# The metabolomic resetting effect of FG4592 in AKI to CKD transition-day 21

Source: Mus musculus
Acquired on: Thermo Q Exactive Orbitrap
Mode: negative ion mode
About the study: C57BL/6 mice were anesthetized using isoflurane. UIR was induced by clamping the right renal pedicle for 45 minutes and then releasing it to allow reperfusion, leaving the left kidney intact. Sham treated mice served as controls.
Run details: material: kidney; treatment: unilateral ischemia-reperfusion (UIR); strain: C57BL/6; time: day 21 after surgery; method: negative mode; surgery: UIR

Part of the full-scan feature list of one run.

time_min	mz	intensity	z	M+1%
6.29	146.045	1.1e5	-	-
6.29	212.092	6.7e4	-	-
6.29	238.085	5.8e4	-	-
6.29	377.086	5.1e4	-	-
6.29	394.162	4.9e4	-	-
6.29	152.001	3.7e4	-	-
6.29	491.126	3.6e4	-	-
6.29	166.017	3.5e4	-	-
6.29	188.038	3.5e4	-	-
6.29	124.006	3.1e4	-	-
6.29	243.135	2.7e4	-	-
6.31	271.070	2.4e5	1	15
6.31	407.173	2.3e5	-	-
6.31	195.050	2.3e5	-	-
6.31	429.155	2.2e5	-	-
6.31	116.049	2.1e5	-	-
6.31	259.018	1.7e5	-	-
6.31	303.008	1.4e5	-	-
6.31	343.935	1.0e5	-	-
6.31	261.041	8.2e4	-	-
6.31	249.088	8.2e4	-	-
6.31	142.065	7.8e4	-	-
6.31	204.079	7.1e4	-	-
6.31	302.034	6.9e4	-	-
6.31	395.183	6.5e4	-	-
6.31	317.063	5.7e4	-	-
6.31	265.104	5.7e4	-	-
6.31	333.041	5.1e4	-	-
6.31	351.014	4.2e4	-	-
6.31	159.092	4.1e4	-	-
6.31	475.148	4.0e4	-	-
6.31	192.055	3.8e4	-	-
6.31	345.932	3.6e4	-	-
6.31	158.118	3.1e4	-	-
6.31	145.013	2.9e4	-	-
6.31	191.019	2.9e4	-	-
6.31	263.039	2.7e4	-	-
6.32	151.025	2.8e5	-	-
6.32	117.018	2.6e5	-	-
6.32	129.018	1.8e5	-	-
6.32	401.113	1.3e5	-	-
6.32	140.107	4.6e4	-	-
6.32	403.110	3.2e4	-	-
6.32	194.082	3.0e4	-	-
6.32	179.045	2.9e4	-	-
6.33	184.097	6.4e5	1	8
6.33	121.028	3.0e5	-	-
6.33	323.089	1.1e5	-	-
6.33	428.132	9.3e4	-	-
6.33	366.032	8.9e4	-	-
6.33	385.141	8.0e4	-	-
6.33	228.043	4.7e4	-	-
6.33	238.913	2.7e4	-	-
6.34	365.136	4.1e5	1	17
6.34	291.992	2.4e5	1	14
6.34	260.054	6.9e4	-	-
6.34	277.044	4.4e4	-	-
6.34	193.062	3.1e4	-	-
6.35	275.104	6.9e4	-	-
6.35	228.124	6.0e4	-	-
6.35	196.024	3.7e4	-	-
6.35	264.092	3.0e4	-	-
6.36	131.034	2.2e5	-	-
6.36	409.082	1.7e5	1	20
6.36	217.017	6.1e4	-	-
6.36	457.184	4.8e4	-	-
6.37	228.033	4.3e4	-	-
6.37	253.120	3.4e4	-	-
6.37	215.128	2.8e4	-	-
6.37	118.050	2.0e5	-	-
6.37	144.065	2.0e5	-	-
6.37	130.050	2.4e5	1	6
6.37	845.888	4.4e4	2	99
6.37	333.113	3.9e4	-	-
6.37	308.118	3.8e4	-	-
6.38	316.890	3.5e4	-	-
6.38	226.120	2.9e4	-	-
6.39	239.053	3.6e4	-	-
6.41	124.039	3.2e5	-	-
6.41	283.083	2.3e5	1	14
6.43	146.922	6.9e4	-	-
6.43	275.024	6.5e4	-	-
6.43	296.100	5.4e4	-	-
6.43	321.156	3.4e4	-	-
6.43	150.997	2.7e4	-	-
6.44	174.022	1.5e5	-	-
6.44	222.026	1.4e5	-	-
6.44	329.031	1.2e5	-	-
6.44	272.884	1.1e5	-	-
6.44	433.115	1.1e5	1	22
6.44	312.014	8.7e4	-	-
6.44	188.056	4.9e4	-	-
6.44	337.090	4.7e4	-	-
6.44	340.188	4.7e4	-	-
6.44	123.027	4.4e4	-	-
6.44	490.966	3.5e4	-	-
6.44	498.999	3.2e4	-	-
6.44	218.963	2.6e4	-	-
6.46	116.927	6.6e5	-	-
6.46	181.005	6.3e5	1	11
6.46	208.934	5.1e5	-	-
6.46	162.055	4.4e5	-	-
6.46	115.919	4.2e5	-	-
6.46	151.025	3.1e5	-	-
6.46	136.890	2.9e5	-	-
6.46	195.905	2.6e5	-	-
6.46	117.018	2.5e5	-	-
6.46	266.021	2.5e5	-	-
6.46	274.094	2.5e5	1	14
6.46	540.114	2.3e5	-	-
6.46	297.958	2.1e5	-	-
6.46	210.931	1.8e5	-	-
6.46	215.032	1.7e5	-	-
6.46	280.956	1.7e5	-	-
6.46	371.999	1.6e5	-	-
6.46	218.103	1.4e5	-	-
6.46	277.083	1.3e5	-	-
6.46	327.991	1.2e5	-	-
6.46	235.953	1.1e5	-	-
6.46	175.024	1.1e5	-	-
6.46	268.018	1.1e5	-	-
6.46	216.124	1.0e5	-	-
6.46	253.968	1.0e5	-	-
6.46	192.911	8.5e4	-	-
6.46	196.903	7.7e4	-	-
6.46	542.110	7.5e4	-	-
6.46	244.038	7.2e4	-	-
6.46	371.135	7.2e4	-	-
6.46	146.965	7.1e4	-	-
6.46	334.134	6.4e4	-	-
6.46	299.956	6.3e4	-	-
6.46	286.912	6.3e4	-	-
6.46	500.995	6.2e4	-	-
6.46	269.015	6.2e4	-	-
6.46	100.932	5.9e4	-	-
6.46	199.030	5.7e4	-	-
6.46	316.932	5.6e4	-	-
6.46	373.995	5.5e4	-	-
6.46	377.086	5.4e4	-	-
6.46	199.028	5.4e4	-	-
6.46	132.922	5.3e4	-	-
6.46	209.934	5.2e4	-	-
6.46	333.897	5.1e4	-	-
6.46	230.049	5.0e4	-	-
6.46	194.045	4.8e4	-	-
6.46	175.060	4.7e4	-	-
6.46	153.867	4.6e4	-	-
6.46	255.991	4.5e4	-	-
6.46	280.975	4.3e4	-	-
6.46	231.931	4.2e4	-	-
6.46	232.924	4.2e4	-	-
6.46	404.105	4.1e4	-	-
6.46	154.946	4.0e4	-	-
6.46	347.960	3.6e4	-	-
6.46	335.895	3.5e4	-	-
6.46	294.021	3.4e4	-	-
6.46	467.045	3.3e4	-	-
6.46	255.965	3.1e4	-	-
6.46	297.244	2.8e4	-	-
6.46	187.941	2.8e4	-	-
6.47	116.034	2.2e5	-	-
6.47	550.143	1.1e5	-	-
6.47	394.162	7.2e4	-	-
6.47	567.133	6.5e4	-	-
6.47	258.135	6.4e4	-	-
6.47	345.964	5.7e4	-	-
6.47	217.029	4.7e4	-	-
6.47	465.048	4.6e4	-	-
6.47	255.881	4.5e4	-	-
6.47	283.011	4.3e4	-	-
6.47	365.002	4.3e4	-	-
6.47	343.995	3.7e4	-	-
6.47	157.930	3.3e4	-	-
6.47	313.931	3.1e4	-	-
6.47	329.988	2.9e4	-	-
6.47	273.884	2.8e4	-	-
6.48	122.023	5.3e5	-	-
6.48	204.069	4.6e4	-	-
6.48	314.011	4.1e4	-	-
6.49	164.071	5.2e5	-	-
6.49	187.905	3.6e4	-	-
6.49	116.070	4.9e5	-	-
6.49	87.007	4.6e5	-	-
6.49	206.082	2.7e5	1	13
6.49	275.104	5.1e4	-	-
6.49	194.923	3.0e4	-	-
6.50	279.102	4.0e4	-	-
6.50	660.240	3.2e4	1	41
6.51	294.085	8.1e4	-	-
6.51	295.130	6.6e4	1	26
6.51	248.079	4.5e4	-	-
6.51	335.125	3.3e4	-	-
6.52	230.997	3.5e4	-	-
6.52	284.056	2.8e4	-	-
6.53	134.893	6.1e5	-	-
6.53	401.182	3.9e4	-	-
6.53	326.111	3.6e4	-	-
6.54	109.003	2.2e5	-	-
6.54	172.982	4.8e4	-	-
6.54	153.055	4.0e4	-	-
